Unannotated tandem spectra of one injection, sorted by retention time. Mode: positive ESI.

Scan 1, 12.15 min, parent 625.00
95.086 6
100.076 6
201.047 11
279.094 10
319.301 9
522.598 100
523.601 38
524.605 7
583.392 14
583.894 9

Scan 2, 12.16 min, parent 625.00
133.088 5
201.046 7
279.094 8
319.300 6
448.212 4
522.598 100
523.601 36
524.605 6
583.391 10
583.893 6

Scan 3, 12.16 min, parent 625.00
133.086 4
201.047 7
279.094 7
319.301 4
448.210 4
522.598 100
523.601 36
524.604 6
583.392 10
583.894 5

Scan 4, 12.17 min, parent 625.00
201.047 7
279.094 7
499.361 5
522.598 100
523.601 37
524.605 6
583.392 8
583.894 5
606.395 7
606.896 5

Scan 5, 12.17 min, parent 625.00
133.087 5
201.047 6
279.095 7
522.598 100
523.601 38
524.604 6
583.392 10
583.895 6
606.395 15
606.897 10

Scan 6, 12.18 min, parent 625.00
201.047 9
279.094 10
448.211 7
522.598 100
523.601 36
583.393 10
584.385 7
606.394 28
606.897 19
607.399 8

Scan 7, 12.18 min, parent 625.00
201.047 10
279.093 10
522.598 100
523.601 36
583.391 13
584.383 16
584.885 9
606.394 53
606.896 35
607.398 14

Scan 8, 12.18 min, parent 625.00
201.048 14
279.095 16
522.598 100
523.602 37
583.393 16
584.384 33
584.885 20
606.395 90
606.897 56
607.399 21

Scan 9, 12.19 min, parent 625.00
201.047 12
279.094 13
522.598 74
523.602 27
583.391 13
584.383 50
584.884 30
606.395 100
606.897 63
607.399 25

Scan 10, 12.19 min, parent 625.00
279.094 13
522.598 60
523.601 23
562.370 17
584.382 73
584.884 44
585.385 15
606.395 100
606.897 66
607.398 23

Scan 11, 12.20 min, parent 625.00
522.598 52
523.601 19
562.369 34
562.871 20
584.382 100
584.884 60
585.385 22
606.395 95
606.897 61
607.398 22

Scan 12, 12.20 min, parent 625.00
522.598 39
523.602 15
562.369 50
562.870 28
584.382 100
584.884 58
585.385 21
606.396 64
606.897 40
607.398 15

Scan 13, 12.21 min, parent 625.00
439.318 16
522.598 33
540.355 18
562.369 71
562.871 42
584.382 100
584.884 60
585.385 21
606.395 42
606.896 25

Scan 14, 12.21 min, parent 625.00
439.318 23
522.598 32
540.355 34
562.369 100
562.870 58
563.372 22
584.382 95
584.884 57
585.384 20
606.395 27

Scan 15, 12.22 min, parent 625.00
439.319 24
522.598 26
540.356 52
540.857 29
562.369 100
562.871 57
563.373 21
584.382 60
584.884 35
585.385 15

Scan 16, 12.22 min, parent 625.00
439.319 25
518.343 19
522.598 26
540.355 77
540.858 45
562.369 100
562.871 58
563.373 21
584.383 42
584.884 24

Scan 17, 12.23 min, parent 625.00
242.249 26
279.094 20
439.319 21
518.343 36
522.598 26
540.356 100
540.858 59
562.369 86
562.870 53
584.383 24

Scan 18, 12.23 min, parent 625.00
242.249 29
279.094 20
324.327 20
518.343 53
518.844 27
522.598 23
540.356 100
540.857 56
562.369 56
562.871 34

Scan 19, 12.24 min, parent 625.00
242.249 34
279.095 21
324.327 23
518.343 77
518.845 42
522.598 23
540.356 100
540.857 54
562.370 35
562.871 22

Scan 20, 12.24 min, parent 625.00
201.047 25
242.249 33
279.094 26
448.211 24
496.328 33
518.342 100
518.843 54
522.598 24
540.355 87
540.857 47

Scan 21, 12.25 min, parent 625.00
201.047 22
242.249 23
279.094 24
448.210 23
496.329 47
496.831 25
518.343 100
518.844 53
540.356 56
540.857 28

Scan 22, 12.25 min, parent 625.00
201.047 31
279.094 35
448.211 29
496.330 77
496.831 40
518.342 100
518.845 55
519.347 20
522.598 24
540.355 35

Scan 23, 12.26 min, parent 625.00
201.047 40
279.094 40
448.212 39
474.317 34
496.329 100
496.831 54
518.343 88
518.845 46
522.598 25
540.357 23

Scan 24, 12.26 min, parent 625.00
100.076 22
201.047 42
279.094 43
448.212 35
474.317 46
496.329 100
496.832 47
518.343 49
518.845 26
522.598 23

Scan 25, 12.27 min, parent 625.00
100.076 31
201.047 54
279.094 57
448.211 49
474.317 77
474.818 34
496.329 100
496.831 52
518.343 40
522.598 33

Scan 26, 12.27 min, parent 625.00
100.076 41
201.047 67
279.094 75
448.211 52
474.317 100
474.818 44
496.329 82
496.831 43
522.597 30
562.408 37

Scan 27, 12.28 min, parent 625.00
100.076 44
124.088 36
201.047 82
279.093 79
448.211 59
452.303 40
474.316 100
474.819 44
496.330 61
562.408 70

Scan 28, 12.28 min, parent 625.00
100.076 45
124.087 42
201.047 82
279.094 85
443.335 34
448.211 59
452.305 50
474.318 90
474.819 38
562.409 100

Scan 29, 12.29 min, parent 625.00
100.076 46
124.087 34
201.047 75
279.094 78
443.334 32
448.211 53
452.303 49
474.316 52
562.408 100
563.409 35

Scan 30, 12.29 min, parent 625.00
100.076 49
124.088 38
201.047 89
279.095 93
290.192 37
443.334 37
448.212 58
452.304 42
522.598 37
562.409 100

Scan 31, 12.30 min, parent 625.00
100.076 60
124.087 47
201.047 93
279.094 100
290.191 43
443.334 42
448.211 61
452.304 42
562.408 75
608.461 48

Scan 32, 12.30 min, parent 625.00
100.076 54
124.087 44
201.047 89
279.095 100
290.192 34
443.335 39
448.212 52
522.599 34
562.408 47
608.462 70

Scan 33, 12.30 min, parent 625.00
100.076 54
124.087 43
201.047 93
279.094 100
292.117 33
443.336 38
448.211 48
457.348 33
608.461 90
609.467 33

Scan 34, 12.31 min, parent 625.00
100.077 44
124.088 39
175.016 38
194.116 31
201.047 80
279.094 81
443.336 34
448.212 39
608.462 100
609.465 36

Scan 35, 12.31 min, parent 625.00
100.076 33
124.087 24
175.016 44
194.116 26
201.047 64
279.095 66
443.335 26
448.212 26
608.462 100
609.466 36

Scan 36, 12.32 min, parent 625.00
100.076 26
124.087 24
175.016 47
194.116 21
201.047 52
279.094 51
304.207 22
443.336 22
608.461 100
609.463 32

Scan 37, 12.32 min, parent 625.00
100.077 27
124.087 20
175.016 49
201.047 49
279.095 57
421.249 21
443.336 20
608.462 100
609.465 35
615.519 22

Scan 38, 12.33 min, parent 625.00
100.076 29
124.088 27
175.017 47
201.048 66
279.095 65
304.207 23
443.336 23
481.331 23
608.462 100
609.466 34

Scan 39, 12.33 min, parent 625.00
100.076 38
124.087 33
175.016 33
201.047 73
279.094 70
304.207 33
481.331 53
608.461 100
609.465 34
612.413 31

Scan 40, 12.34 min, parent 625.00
100.077 44
201.047 76
279.094 82
304.207 31
443.336 30
481.330 100
485.382 38
608.462 82
609.464 30
612.413 40

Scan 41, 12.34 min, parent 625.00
100.076 33
201.047 60
279.094 65
304.206 29
443.336 28
481.330 100
482.333 29
485.382 33
608.462 51
612.413 34

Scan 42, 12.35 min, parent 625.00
100.076 31
124.087 26
201.047 59
279.095 67
481.330 100
482.333 28
485.382 30
608.463 36
612.413 36
617.461 35

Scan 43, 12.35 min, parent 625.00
100.076 34
201.047 60
279.094 66
481.330 100
482.334 32
485.383 32
608.461 32
612.413 41
612.915 29
617.461 65

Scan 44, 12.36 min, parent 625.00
100.076 41
201.047 73
279.095 74
481.329 100
485.382 31
573.434 37
612.413 58
612.915 38
617.461 94
618.465 31

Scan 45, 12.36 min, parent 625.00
100.077 34
201.047 60
279.095 67
481.330 59
485.382 32
573.436 51
612.415 58
612.916 36
617.462 100
618.465 33

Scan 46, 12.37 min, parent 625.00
100.076 34
201.047 65
279.094 78
481.330 34
485.382 37
529.409 35
573.434 79
612.413 66
612.914 40
617.461 100

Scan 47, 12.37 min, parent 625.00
100.076 39
201.047 74
279.094 81
304.207 34
485.382 55
529.409 68
573.435 100
612.413 75
612.915 48
617.461 95

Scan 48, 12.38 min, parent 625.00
201.047 65
279.094 69
441.355 35
485.382 64
529.409 89
573.435 100
574.438 31
612.413 72
612.914 43
617.461 62

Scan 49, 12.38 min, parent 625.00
201.047 59
279.094 62
441.355 51
485.382 84
529.409 100
550.630 46
573.435 88
612.413 72
612.915 45
617.461 35

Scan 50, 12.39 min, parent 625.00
201.048 40
279.094 42
441.355 47
485.382 68
529.408 67
550.630 100
551.633 38
573.435 40
612.414 47
612.915 30

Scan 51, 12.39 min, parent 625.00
201.047 14
279.094 14
397.329 14
441.355 24
485.382 29
529.408 23
550.629 100
551.633 40
612.413 16
612.915 11

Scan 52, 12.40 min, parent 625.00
201.047 6
279.094 7
397.329 8
441.354 13
485.382 14
529.407 9
550.629 100
551.632 39
552.635 7
612.412 8

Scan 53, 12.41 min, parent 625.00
201.047 3
279.094 4
397.329 3
441.354 6
471.237 14
485.382 5
550.630 100
551.632 35
552.639 6
576.424 5

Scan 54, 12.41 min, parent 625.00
201.047 3
279.094 3
369.299 2
441.354 3
471.237 20
472.241 4
550.629 100
551.633 35
552.643 7
576.424 4

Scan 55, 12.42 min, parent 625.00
201.047 3
279.094 3
369.298 2
471.237 26
472.240 5
487.211 2
550.629 100
551.631 39
552.633 7
576.424 3

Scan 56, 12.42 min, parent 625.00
201.047 3
279.094 2
369.298 2
471.237 27
472.241 6
473.238 2
487.211 2
550.630 100
551.635 34
552.638 7

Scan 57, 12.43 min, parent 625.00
201.047 4
256.264 8
279.094 4
369.299 3
471.237 39
472.241 8
550.630 100
550.867 4
551.633 41
552.636 8

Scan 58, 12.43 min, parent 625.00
201.048 4
256.265 25
257.268 4
279.094 5
369.299 4
471.238 43
472.241 8
550.630 100
551.633 40
552.637 8

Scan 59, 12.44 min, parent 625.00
201.048 5
256.264 68
257.268 12
279.095 5
369.299 4
471.237 37
472.241 8
550.630 100
551.633 39
552.636 7

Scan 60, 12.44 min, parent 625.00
201.047 5
256.264 100
257.268 19
279.094 5
369.299 3
471.237 15
550.629 76
551.633 30
552.636 6
612.414 4

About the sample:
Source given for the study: cover crops
Run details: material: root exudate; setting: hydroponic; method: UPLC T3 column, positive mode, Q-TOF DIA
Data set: CoverCrop RootExudates LCMS/MS DIA
Tags: cover crops, root exudates
